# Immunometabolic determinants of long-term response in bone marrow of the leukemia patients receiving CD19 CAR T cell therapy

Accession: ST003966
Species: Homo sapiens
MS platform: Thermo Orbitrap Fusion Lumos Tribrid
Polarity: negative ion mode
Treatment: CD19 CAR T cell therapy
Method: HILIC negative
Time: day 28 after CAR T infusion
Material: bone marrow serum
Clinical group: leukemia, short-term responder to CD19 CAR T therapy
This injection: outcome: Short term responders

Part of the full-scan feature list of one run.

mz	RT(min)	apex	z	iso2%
299.259	4.77	9.5e4	-	-
266.060	4.78	9.5e4	-	-
356.172	4.79	9.6e4	-	-
264.072	4.80	1.1e5	-	-
310.174	4.80	1.1e5	-	-
149.945	4.80	8.5e4	-	-
165.077	4.81	6.0e5	1	-
608.358	4.81	5.9e5	-	-
178.296	4.81	1.6e5	-	-
558.328	4.81	1.4e5	-	-
146.025	4.81	1.0e5	-	-
215.129	4.81	7.4e4	-	-
292.192	4.82	9.0e4	-	-
313.239	4.82	7.5e4	-	-
150.056	4.82	7.4e4	-	-
236.105	4.83	1.2e6	-	-
102.020	4.84	1.0e5	-	-
86.025	4.84	8.3e4	-	-
257.176	4.84	8.2e4	-	-
227.165	4.84	8.1e4	-	-
241.145	4.84	7.4e4	-	-
242.176	4.85	8.2e5	-	-
220.147	4.85	3.0e5	-	-
194.046	4.85	2.6e5	-	-
206.155	4.85	1.0e5	-	-
290.176	4.85	8.6e4	-	-
177.023	4.86	5.8e5	-	-
161.036	4.86	1.1e5	-	-
83.025	4.86	9.5e4	-	-
125.900	4.86	8.6e4	-	-
223.134	4.87	7.7e4	-	-
186.114	4.88	1.0e5	-	-
112.989	4.89	2.8e5	-	-
123.902	4.89	1.9e5	-	-
508.341	4.90	6.2e5	-	-
557.321	4.90	4.2e5	-	-
160.936	4.90	2.1e5	-	-
170.997	4.90	1.3e5	-	-
169.087	4.90	7.8e4	-	-
604.362	4.91	1.9e5	-	-
171.078	4.91	1.3e5	-	-
397.224	4.91	1.1e5	-	-
201.113	4.92	1.0e5	-	-
507.329	4.93	1.9e5	-	-
243.180	4.93	1.4e5	-	-
237.062	4.93	1.2e5	-	-
196.994	4.93	1.1e5	-	-
393.156	4.93	9.7e4	-	-
577.376	4.93	9.1e4	-	-
119.017	4.94	9.1e5	-	-
155.002	4.94	7.2e5	-	-
309.171	4.94	5.3e5	-	-
524.279	4.94	2.2e5	-	-
263.940	4.94	1.4e5	-	-
581.322	4.94	1.4e5	-	-
159.056	4.94	1.1e5	-	-
76.970	4.94	8.9e4	-	-
269.082	4.94	7.6e4	-	-
602.347	4.95	5.3e5	-	-
124.122	4.95	4.0e5	-	-
144.045	4.95	3.8e5	-	-
112.989	4.95	3.5e5	-	-
530.302	4.95	3.3e5	1	-
112.015	4.95	3.0e5	-	-
509.345	4.95	1.6e5	-	-
528.310	4.95	1.6e5	1	-
526.294	4.95	8.9e4	-	-
156.991	4.95	8.4e4	-	-
581.366	4.96	7.0e5	-	-
506.325	4.96	6.4e5	-	-
179.038	4.96	3.6e5	-	-
235.121	4.96	2.2e5	-	-
568.363	4.96	1.8e5	1	-
219.077	4.96	1.4e5	-	-
505.313	4.97	2.8e5	-	-
265.075	4.97	2.8e5	-	-
114.936	4.97	1.5e5	-	-
166.015	4.97	1.2e5	-	-
214.145	4.97	8.8e4	-	-
603.351	4.98	2.0e5	-	-
352.213	4.98	1.8e5	-	-
111.031	4.98	1.1e5	-	-
194.989	4.98	1.1e5	-	-
241.181	4.98	8.1e4	-	-
157.037	4.98	7.4e4	-	-
636.351	4.99	1.9e5	-	-
291.033	4.99	1.8e5	-	-
271.228	4.99	1.5e5	-	-
407.169	4.99	1.4e5	-	-
436.284	4.99	1.1e5	-	-
159.030	4.99	1.1e5	-	-
554.305	4.99	1.0e5	1	-
142.020	4.99	1.0e5	-	-
136.991	5.01	8.0e4	-	-
482.316	5.02	2.2e5	-	-
501.282	5.02	2.0e5	-	-
173.082	5.02	8.9e4	-	-
211.061	5.02	7.6e4	-	-
498.290	5.02	3.6e5	1	-
537.332	5.02	9.5e4	-	-
532.300	5.03	1.1e5	-	-
554.367	5.03	1.1e5	-	-
120.020	5.04	1.4e5	-	-
154.099	5.06	2.3e5	-	-
599.377	5.06	9.5e4	-	-
198.114	5.06	8.4e4	-	-
579.350	5.07	1.0e6	-	-
504.310	5.07	1.0e6	-	-
500.279	5.07	6.3e5	-	-
197.032	5.07	1.7e5	-	-
178.298	5.08	1.4e5	-	-
95.025	5.09	6.9e5	1	-
199.134	5.10	8.5e4	-	-
97.041	5.10	7.7e4	-	-
598.373	5.11	3.1e5	-	-
73.031	5.11	9.3e4	-	-
554.397	5.11	8.3e4	-	-
622.374	5.12	1.1e5	1	-
540.331	5.13	1.3e5	-	-
185.043	5.13	1.3e5	-	-
576.331	5.13	1.2e5	-	-
342.968	5.13	7.8e4	-	-
109.041	5.14	6.7e5	-	-
183.052	5.14	1.9e5	-	-
178.297	5.14	1.3e5	-	-
341.966	5.18	4.5e5	-	-
164.058	5.18	3.9e5	-	-
94.030	5.18	7.9e4	-	-
106.041	5.22	5.6e5	-	-
344.052	5.23	7.4e4	-	-
509.289	5.25	1.0e5	-	-
552.331	5.26	4.1e5	1	-
225.186	5.26	1.1e5	-	-
540.368	5.26	9.4e4	1	-
787.598	5.27	2.4e5	1	-
789.612	5.27	1.1e5	-	-
526.316	5.28	2.6e5	-	-
685.530	5.29	1.5e5	1	-
475.209	5.29	1.2e5	-	-
507.273	5.29	9.7e4	-	-
759.567	5.30	1.1e6	1	-
687.545	5.30	2.0e5	1	-
137.036	5.30	1.7e5	-	-
119.035	5.31	3.6e5	-	-
747.567	5.31	1.1e5	-	-
733.551	5.32	3.9e5	1	12
731.536	5.33	8.9e4	-	-
147.066	5.34	1.7e5	-	-
172.958	5.34	1.7e5	-	-
72.993	5.34	1.2e5	-	-
310.116	5.34	1.1e5	-	-
262.986	5.34	1.1e5	-	-
73.031	5.34	1.0e5	-	-
566.383	5.34	8.4e4	-	-
452.279	5.35	8.1e5	1	-
465.286	5.35	3.0e5	1	-
450.263	5.35	1.4e5	-	-
285.126	5.35	1.2e5	-	-
196.048	5.35	1.1e5	-	-
226.057	5.36	1.7e5	-	-
474.263	5.36	1.3e5	1	-
601.412	5.36	7.4e4	-	-
245.103	5.38	1.0e5	-	-
538.352	5.39	5.2e5	1	-
464.315	5.39	2.7e5	1	-
497.168	5.39	8.4e4	-	-
201.035	5.40	5.4e5	1	-
327.130	5.40	2.8e5	1	-
447.333	5.40	2.2e5	1	-
327.145	5.40	8.1e4	-	-
277.054	5.41	8.9e5	1	-
157.037	5.41	6.6e5	1	-
206.067	5.41	2.3e5	-	-
335.116	5.41	2.1e5	-	-
143.035	5.41	1.5e5	-	-
159.066	5.41	1.5e5	-	-
419.302	5.41	1.1e5	-	-
186.041	5.41	1.1e5	-	-
351.111	5.41	9.1e4	-	-
114.031	5.41	8.2e4	-	-
332.021	5.42	9.7e5	1	-
217.042	5.42	9.1e5	1	-
207.086	5.42	7.6e5	1	-
206.082	5.42	6.5e5	-	-
251.077	5.42	3.1e5	-	-
209.067	5.42	1.5e5	-	-
457.244	5.42	1.3e5	-	-
449.255	5.42	1.2e5	-	-
215.092	5.42	1.2e5	-	-
253.093	5.42	1.1e5	-	-
157.051	5.42	9.4e4	-	-
257.239	5.42	7.8e4	-	-
185.082	5.42	7.8e4	-	-
187.098	5.42	7.7e4	-	-
277.156	5.43	1.4e6	1	-
608.394	5.43	8.9e4	-	-
170.082	5.43	7.4e4	-	-
236.093	5.44	3.5e5	1	-
135.012	5.44	3.3e5	-	-
626.347	5.44	3.2e5	1	-
94.995	5.44	1.1e5	-	-
171.139	5.44	8.0e4	-	-
628.362	5.45	1.6e5	1	-
275.077	5.45	1.1e5	-	-
259.119	5.45	7.7e4	-	-
267.108	5.46	1.3e6	-	-
604.362	5.46	1.1e6	1	12
528.310	5.46	6.3e5	1	-
530.325	5.46	2.3e5	1	-
565.363	5.46	8.4e4	-	-
481.281	5.47	8.7e5	1	5
202.108	5.47	3.3e5	-	-
193.070	5.47	2.1e5	-	-
248.080	5.47	1.7e5	2	-
192.067	5.47	1.3e5	-	-
293.188	5.47	1.1e5	-	-
568.363	5.48	7.8e5	1	-
464.315	5.48	7.4e5	1	-
494.326	5.48	2.3e5	1	-
600.332	5.48	2.2e5	1	-
566.347	5.48	2.0e5	1	-
185.118	5.48	1.3e5	-	-
145.051	5.48	1.2e5	-	-
100.004	5.48	1.0e5	-	-
114.020	5.48	9.4e4	-	-
97.066	5.48	7.4e4	-	-
279.233	5.49	6.4e5	1	-
135.012	5.49	4.5e5	1	-
195.052	5.49	2.8e5	-	-
111.009	5.49	2.2e5	-	-
268.112	5.49	1.5e5	-	-
125.036	5.49	1.1e5	-	-
293.088	5.49	8.8e4	-	-
217.108	5.49	8.0e4	-	-
173.118	5.49	7.9e4	-	-
157.062	5.50	9.3e5	-	-
462.300	5.50	5.4e5	-	-
172.098	5.50	4.2e5	1	-
178.297	5.50	4.0e5	-	-
495.273	5.50	2.2e5	-	-
161.046	5.50	2.1e5	-	-
98.036	5.50	1.5e5	-	-
525.282	5.50	1.5e5	-	-
492.346	5.50	1.3e5	-	-
138.586	5.50	1.2e5	-	-
78.959	5.50	1.1e5	-	-
224.069	5.50	1.1e5	-	-
138.590	5.50	9.5e4	-	-
409.236	5.50	9.0e4	-	-
432.954	5.50	8.4e4	-	-
564.331	5.50	7.7e4	-	-
500.279	5.51	1.4e6	1	-
283.103	5.51	1.1e6	1	-
576.331	5.51	5.6e5	1	-
179.056	5.51	5.6e5	-	-
119.035	5.51	5.5e5	-	-
124.122	5.51	5.4e5	1	-
293.049	5.51	5.0e5	1	-
537.332	5.51	3.5e5	1	-
566.383	5.51	3.4e5	1	-
502.294	5.51	3.0e5	-	-
81.046	5.51	2.0e5	-	-
267.072	5.51	1.9e5	-	-
598.374	5.51	1.6e5	1	-
530.302	5.51	1.6e5	1	28
636.350	5.51	1.5e5	1	-
557.321	5.51	1.5e5	-	-
158.082	5.51	1.5e5	-	-
570.342	5.51	1.2e5	-	-
173.072	5.51	9.4e4	-	-
130.087	5.51	9.2e4	-	-
582.342	5.51	7.8e4	-	-
288.003	5.51	7.8e4	-	-
303.233	5.51	7.5e4	-	-
261.109	5.51	7.4e4	-	-
397.223	5.52	8.6e5	1	-
540.331	5.52	5.4e5	1	-
540.368	5.53	6.7e5	1	-
265.157	5.53	4.5e5	1	-
466.330	5.53	2.7e5	-	-
466.294	5.53	1.8e5	-	-
350.151	5.53	1.2e5	-	-
215.033	5.54	5.2e5	-	-
487.328	5.54	2.2e5	-	-
217.030	5.54	1.7e5	-	-
213.017	5.54	9.4e4	-	-
152.023	5.55	2.8e5	-	-
108.020	5.55	2.8e5	-	-
142.066	5.55	1.1e5	-	-
325.042	5.55	9.5e4	-	-
250.951	5.56	6.4e5	1	-
265.019	5.56	4.7e5	1	-
526.294	5.56	4.5e5	1	-
242.052	5.56	1.6e5	-	-
296.099	5.56	8.5e4	-	-
214.022	5.57	2.2e5	-	-
303.233	5.57	1.3e5	-	-
186.056	5.57	1.2e5	-	-
141.056	5.57	8.5e4	-	-
326.188	5.57	8.1e4	-	-
449.255	5.58	1.4e6	-	-
502.293	5.58	6.8e5	1	-
498.263	5.59	4.2e5	-	-
160.936	5.59	1.5e5	-	-
481.281	5.60	2.3e5	1	-
151.040	5.60	9.8e4	-	-
558.282	5.61	2.2e5	-	-
583.257	5.61	1.5e5	1	-
204.067	5.61	9.0e4	-	-
464.279	5.61	7.6e4	-	-
474.263	5.62	5.6e5	1	-
450.263	5.62	7.5e5	1	-
226.978	5.63	8.4e4	-	-
320.114	5.63	7.7e4	-	-
281.088	5.65	2.3e5	-	-
216.034	5.65	1.9e5	1	-
570.342	5.65	1.4e5	1	-
457.237	5.66	1.1e6	1	-
241.075	5.66	1.5e5	-	-
433.281	5.66	7.3e4	-	-
229.069	5.67	7.1e5	1	-
185.963	5.67	2.9e5	-	-
160.999	5.67	8.3e4	-	-
270.005	5.67	8.0e4	-	-
213.038	5.67	7.5e4	-	-
104.043	5.68	1.2e6	1	-
215.073	5.68	2.2e5	1	-
245.093	5.68	1.4e5	-	-
435.252	5.68	1.3e5	-	-
188.018	5.68	1.1e5	-	-
236.953	5.68	9.6e4	-	-
163.007	5.68	7.8e4	-	-
581.241	5.69	3.1e5	1	-
433.236	5.70	2.6e5	-	-
277.005	5.70	2.3e5	-	-
182.046	5.70	8.1e4	-	-
413.218	5.70	7.6e4	-	-
510.253	5.71	9.2e5	1	-
350.108	5.71	3.5e5	1	-
294.978	5.71	9.0e4	-	-
272.883	5.72	2.1e5	-	-
328.126	5.72	1.5e5	-	-
194.906	5.72	3.9e5	-	-
331.176	5.72	2.9e5	-	-
232.925	5.72	2.1e5	-	-
208.935	5.72	1.5e5	-	-
235.954	5.72	9.6e4	-	-
309.057	5.72	7.9e4	-	-
306.082	5.73	3.4e5	1	-
304.080	5.73	3.0e5	1	-
425.120	5.73	2.4e5	-	-
263.029	5.73	1.8e5	-	-
449.165	5.73	1.4e5	-	-
236.010	5.73	1.4e5	-	-
225.076	5.73	1.3e5	-	-
282.038	5.73	9.3e4	-	-
471.147	5.73	8.1e4	-	-
457.236	5.74	4.2e5	1	-
260.054	5.74	3.4e5	1	11
379.091	5.74	2.9e5	1	-
427.180	5.74	2.2e5	1	-
403.137	5.74	2.2e5	1	-
352.016	5.74	2.0e5	-	-
309.045	5.74	1.6e5	-	-
370.126	5.74	7.4e4	-	-
358.114	5.74	7.4e4	-	-
134.061	5.75	8.6e5	1	-
277.976	5.75	5.4e5	-	-
347.010	5.75	5.4e5	1	-
497.276	5.75	3.3e5	1	-
194.046	5.75	2.3e5	-	-
161.082	5.75	1.4e5	-	-
357.109	5.75	1.1e5	-	-
136.892	5.75	8.7e4	-	-
673.394	5.75	7.6e4	-	-
511.303	5.76	5.1e5	-	-
548.233	5.76	4.1e5	1	-
530.310	5.76	3.2e5	1	-
134.895	5.76	2.5e5	-	-
313.120	5.76	1.8e5	-	-
178.296	5.76	1.2e5	-	-
506.266	5.76	8.4e4	-	-
499.292	5.77	5.7e5	-	-
407.171	5.77	3.5e5	1	-
155.002	5.77	3.0e5	-	-
179.038	5.77	2.5e5	-	-
471.062	5.77	1.5e5	-	-
533.285	5.77	7.5e4	-	-
507.224	5.78	8.4e5	1	-
269.151	5.78	2.8e5	-	-
446.292	5.78	1.1e5	-	-
147.066	5.78	1.1e5	-	-
217.003	5.79	5.7e5	1	-
277.005	5.79	2.2e5	-	-
514.285	5.79	1.9e5	-	-
583.257	5.79	1.6e5	1	-
328.162	5.79	1.6e5	2	-
234.976	5.79	1.4e5	-	-
256.961	5.79	8.2e4	-	-
302.042	5.80	1.7e5	-	-
